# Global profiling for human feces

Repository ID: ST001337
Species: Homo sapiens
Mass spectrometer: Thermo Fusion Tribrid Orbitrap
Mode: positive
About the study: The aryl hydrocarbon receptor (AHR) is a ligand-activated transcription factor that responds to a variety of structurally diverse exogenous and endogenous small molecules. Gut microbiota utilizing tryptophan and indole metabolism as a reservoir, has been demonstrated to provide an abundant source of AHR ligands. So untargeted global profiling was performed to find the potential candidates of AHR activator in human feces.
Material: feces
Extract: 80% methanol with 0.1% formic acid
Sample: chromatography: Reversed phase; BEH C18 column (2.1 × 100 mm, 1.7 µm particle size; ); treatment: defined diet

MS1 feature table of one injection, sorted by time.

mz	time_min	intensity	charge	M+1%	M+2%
327.2012	4.47	6.7e5	-	-	-
344.2278	4.47	5.9e5	-	-	-
279.1703	4.47	1.5e5	-	-	-
262.1649	4.47	1.4e5	-	-	-
227.1278	4.47	1.3e5	-	-	-
433.1971	4.47	1.1e5	-	-	-
261.1336	4.47	1.0e5	-	-	-
175.0754	4.47	9.7e4	-	-	-
337.1758	4.47	8.3e4	-	-	-
233.0809	4.47	7.7e4	-	-	-
99.5125	4.47	7.0e4	-	-	-
237.1485	4.49	3.3e5	-	-	-
345.2132	4.49	2.6e5	-	-	-
274.1073	4.49	2.4e5	-	-	-
257.1860	4.49	2.3e5	-	-	-
221.1284	4.49	2.1e5	-	-	-
242.1176	4.49	1.9e5	-	-	-
328.2231	4.49	1.7e5	-	-	-
287.1966	4.49	1.0e5	-	-	-
221.0922	4.49	9.4e4	-	-	-
199.1805	4.49	8.5e4	-	-	-
286.1073	4.49	8.5e4	-	-	-
312.1441	4.49	8.0e4	-	-	-
147.1170	4.49	7.8e4	-	-	-
336.1441	4.49	7.8e4	-	-	-
364.1866	4.49	7.8e4	-	-	-
302.1023	4.49	7.3e4	-	-	-
283.1077	4.51	8.6e5	-	-	-
228.1231	4.51	3.8e5	-	-	-
262.1186	4.51	2.9e5	-	-	-
195.0652	4.51	2.4e5	-	-	-
210.0761	4.51	2.1e5	-	-	-
242.1023	4.51	1.4e5	-	-	-
142.0500	4.51	1.4e5	-	-	-
307.1226	4.51	1.1e5	-	-	-
203.0815	4.51	9.8e4	-	-	-
125.0235	4.51	9.6e4	-	-	-
293.1861	4.51	8.5e4	-	-	-
223.1078	4.51	7.6e4	-	-	-
251.1278	4.51	7.6e4	-	-	-
290.1385	4.51	7.3e4	-	-	-
289.2122	4.54	6.0e5	-	-	-
352.1754	4.54	2.4e5	-	-	-
267.1339	4.54	2.3e5	-	-	-
360.2128	4.54	1.9e5	-	-	-
325.1871	4.54	1.7e5	-	-	-
234.0761	4.54	9.7e4	-	-	-
148.0606	4.54	7.5e4	-	-	-
224.0918	4.55	1.1e6	-	-	-
358.1397	4.55	2.8e5	-	-	-
334.1648	4.55	2.1e5	-	-	-
342.2024	4.55	8.6e4	-	-	-
257.1019	4.55	8.1e4	-	-	-
348.1077	4.57	5.9e5	-	-	-
256.1180	4.57	3.0e5	-	-	-
206.0812	4.57	2.9e5	-	-	-
318.2024	4.57	2.3e5	-	-	-
252.1594	4.57	1.4e5	-	-	-
201.1234	4.57	1.3e5	-	-	-
336.2282	4.57	1.2e5	-	-	-
159.1130	4.57	1.2e5	-	-	-
143.1181	4.57	1.1e5	-	-	-
306.1812	4.57	1.1e5	-	-	-
258.1489	4.57	9.7e4	-	-	-
219.0653	4.57	8.7e4	-	-	-
187.1078	4.57	7.7e4	-	-	-
245.0954	4.59	1.0e6	-	-	-
164.0707	4.59	9.7e5	-	-	-
307.1652	4.59	8.1e5	1	16	-
232.1543	4.59	6.0e5	-	-	-
322.1761	4.59	4.3e5	-	-	-
227.0849	4.59	3.8e5	-	-	-
332.2180	4.59	2.1e5	-	-	-
447.2127	4.59	1.8e5	-	-	-
230.1175	4.59	1.1e5	-	-	-
214.1438	4.59	1.1e5	-	-	-
176.0918	4.59	7.9e4	-	-	-
242.1387	4.59	7.7e4	-	-	-
377.1456	4.61	8.0e5	-	-	-
230.1387	4.61	2.9e5	-	-	-
309.0968	4.61	2.8e5	-	-	-
186.1489	4.61	1.8e5	-	-	-
261.0758	4.61	1.4e5	-	-	-
218.1751	4.61	1.2e5	-	-	-
303.0863	4.61	7.0e4	-	-	-
350.2073	4.63	2.4e5	-	-	-
331.1288	4.63	2.4e5	-	-	-
297.1921	4.63	2.3e5	-	-	-
289.1547	4.63	1.7e5	-	-	-
333.1445	4.63	9.5e4	-	-	-
288.1918	4.65	3.1e5	-	-	-
349.1394	4.65	2.4e5	-	-	-
273.1922	4.65	1.7e5	-	-	-
157.0973	4.65	1.4e5	-	-	-
234.1700	4.65	9.1e4	-	-	-
103.1232	4.65	9.1e4	-	-	-
329.1495	4.65	8.3e4	-	-	-
237.1597	4.65	7.7e4	-	-	-
313.1394	4.67	2.9e5	-	-	-
304.1656	4.67	2.3e5	-	-	-
268.1544	4.67	1.3e5	-	-	-
301.1183	4.67	1.0e5	-	-	-
287.1390	4.67	9.2e4	-	-	-
249.1122	4.67	8.6e4	-	-	-
315.1550	4.67	8.5e4	-	-	-
317.1130	4.67	8.0e4	-	-	-
267.0864	4.67	7.9e4	-	-	-
117.1025	4.67	7.7e4	-	-	-
172.0969	4.69	9.3e5	-	-	-
188.0707	4.69	5.3e5	-	-	-
305.1496	4.69	3.2e5	-	-	-
302.2075	4.69	3.1e5	-	-	-
168.0809	4.69	2.2e5	-	-	-
362.2075	4.69	2.0e5	-	-	-
143.0730	4.69	1.3e5	-	-	-
308.1316	4.69	1.2e5	-	-	-
183.0918	4.69	1.2e5	-	-	-
239.1391	4.71	1.2e6	1	14	-
289.1184	4.71	9.2e5	1	17	-
99.0919	4.71	7.5e4	-	-	-
327.2016	4.71	7.4e4	-	-	-
298.1287	4.71	7.0e4	-	-	-
83.0607	4.73	1.5e5	-	-	-
216.1020	4.73	1.3e5	-	-	-
428.2492	4.73	1.2e5	-	-	-
256.6632	4.73	1.1e5	-	-	-
354.2025	4.73	9.6e4	-	-	-
112.0872	4.73	6.9e4	-	-	-
227.0816	4.75	4.3e5	-	-	-
229.0972	4.75	3.0e5	-	-	-
411.2227	4.75	2.6e5	-	-	-
238.1439	4.75	1.1e5	-	-	-
253.0708	4.75	1.0e5	-	-	-
215.1027	4.75	9.6e4	-	-	-
119.0494	4.75	9.5e4	-	-	-
223.1441	4.75	7.9e4	-	-	-
196.1193	4.75	7.6e4	-	-	-
348.1442	4.75	7.3e4	-	-	-
195.1229	4.75	7.2e4	-	-	-
279.1704	4.77	3.1e5	-	-	-
263.0915	4.77	1.9e5	-	-	-
337.1759	4.77	1.5e5	-	-	-
214.1802	4.77	1.2e5	-	-	-
260.1856	4.77	1.0e5	-	-	-
310.2126	4.77	9.9e4	-	-	-
274.1551	4.77	7.5e4	-	-	-
257.1285	4.77	7.0e4	-	-	-
281.1496	4.79	4.4e5	-	-	-
181.0860	4.79	3.0e5	-	-	-
351.1550	4.79	2.5e5	-	-	-
280.1543	4.79	2.2e5	-	-	-
159.0441	4.81	7.4e5	-	-	-
135.0806	4.81	5.0e5	-	-	-
139.0391	4.81	4.9e5	-	-	-
181.0496	4.81	4.3e5	-	-	-
162.0551	4.81	2.6e5	-	-	-
282.1700	4.81	2.1e5	-	-	-
336.2281	4.81	2.0e5	-	-	-
163.0755	4.81	1.8e5	-	-	-
323.1965	4.81	1.7e5	-	-	-
291.1704	4.81	1.6e5	-	-	-
320.1129	4.81	1.4e5	-	-	-
193.0496	4.81	1.2e5	-	-	-
289.2121	4.81	1.2e5	-	-	-
288.0866	4.81	7.6e4	-	-	-
182.9789	4.83	9.5e5	-	-	-
145.0052	4.83	7.8e5	-	-	-
240.0189	4.83	5.5e5	-	-	-
183.1016	4.83	4.5e5	-	-	-
218.9865	4.83	3.7e5	-	-	-
242.0160	4.83	3.6e5	-	-	-
244.0968	4.83	3.0e5	-	-	-
419.0037	4.83	2.7e5	-	-	-
147.0023	4.83	2.4e5	-	-	-
315.1914	4.83	2.1e5	-	-	-
184.9759	4.83	1.4e5	-	-	-
283.1078	4.83	9.9e4	-	-	-
233.1172	4.83	9.7e4	-	-	-
267.1704	4.83	9.3e4	-	-	-
193.0972	4.83	7.6e4	-	-	-
333.1332	4.85	1.1e6	1	19	-
273.1234	4.85	9.7e5	1	16	-
297.1122	4.85	8.9e5	-	-	-
201.1122	4.85	5.7e5	-	-	-
210.1125	4.85	5.3e5	-	-	-
119.0857	4.85	5.2e5	-	-	-
324.1918	4.85	4.4e5	-	-	-
137.0963	4.85	4.2e5	-	-	-
416.0455	4.85	3.9e5	-	-	-
414.0484	4.85	3.6e5	-	-	-
315.1227	4.85	3.2e5	-	-	-
225.0733	4.85	2.4e5	-	-	-
238.5013	4.85	1.9e5	-	-	-
224.1281	4.85	1.8e5	-	-	-
269.1385	4.85	1.6e5	-	-	-
222.0528	4.85	1.6e5	-	-	-
251.1278	4.85	1.4e5	-	-	-
260.0918	4.85	1.4e5	-	-	-
198.9924	4.85	1.4e5	-	-	-
163.0158	4.85	1.4e5	-	-	-
